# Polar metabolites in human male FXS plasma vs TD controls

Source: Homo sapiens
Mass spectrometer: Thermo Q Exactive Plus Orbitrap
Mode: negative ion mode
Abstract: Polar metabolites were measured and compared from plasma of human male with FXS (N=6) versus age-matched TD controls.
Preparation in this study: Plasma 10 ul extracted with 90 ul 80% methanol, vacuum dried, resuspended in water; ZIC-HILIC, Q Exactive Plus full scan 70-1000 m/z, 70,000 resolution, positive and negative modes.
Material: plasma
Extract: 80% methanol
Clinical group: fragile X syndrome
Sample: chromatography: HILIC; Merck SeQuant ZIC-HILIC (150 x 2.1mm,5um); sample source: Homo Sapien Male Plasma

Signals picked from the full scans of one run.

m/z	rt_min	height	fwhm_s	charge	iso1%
165.055	3.66	2.2e5	17	-	-
241.976	3.66	2.1e5	13	-	-
168.029	3.66	1.0e5	16	-	-
100.984	3.66	9.3e4	58	-	-
73.039	3.66	8.6e4	10	-	-
94.982	3.66	7.2e4	6	-	-
80.964	3.68	7.7e5	55	-	-
172.051	3.68	9.0e4	13	-	-
177.022	3.70	6.2e5	16	-	-
121.028	3.70	2.4e5	42	-	-
326.188	3.70	2.0e5	155	-	-
136.998	3.70	1.1e5	208	-	-
272.884	3.70	1.0e5	141	-	-
99.044	3.70	8.0e4	33	-	-
127.039	3.73	9.9e4	30	-	-
141.030	3.73	9.4e4	6	-	-
162.041	3.73	8.6e4	9	-	-
151.070	3.73	7.4e4	9	-	-
211.990	3.75	1.2e5	6	-	-
94.040	3.75	1.1e5	9	-	-
149.082	3.75	9.0e4	7	-	-
149.071	3.75	8.6e4	14	-	-
168.049	3.75	8.3e4	58	-	-
231.100	3.75	8.1e4	6	-	-
162.019	3.75	7.2e4	14	-	-
241.072	3.75	7.0e4	13	-	-
144.029	3.78	1.7e5	23	-	-
136.039	3.78	1.2e5	111	-	-
129.031	3.80	1.1e5	23	-	-
137.023	3.80	7.5e4	17	-	-
80.964	3.82	7.6e5	170	-	-
79.956	3.82	2.9e5	9	-	-
213.001	3.82	1.5e5	12	-	-
463.945	3.82	1.5e5	11	-	-
446.994	3.83	7.5e4	9	1	19
185.111	3.85	1.2e5	272	-	-
109.028	3.85	8.1e4	65	-	-
233.984	3.85	7.7e4	12	-	-
120.065	3.87	4.5e5	30	-	-
155.070	3.87	1.3e5	12	-	-
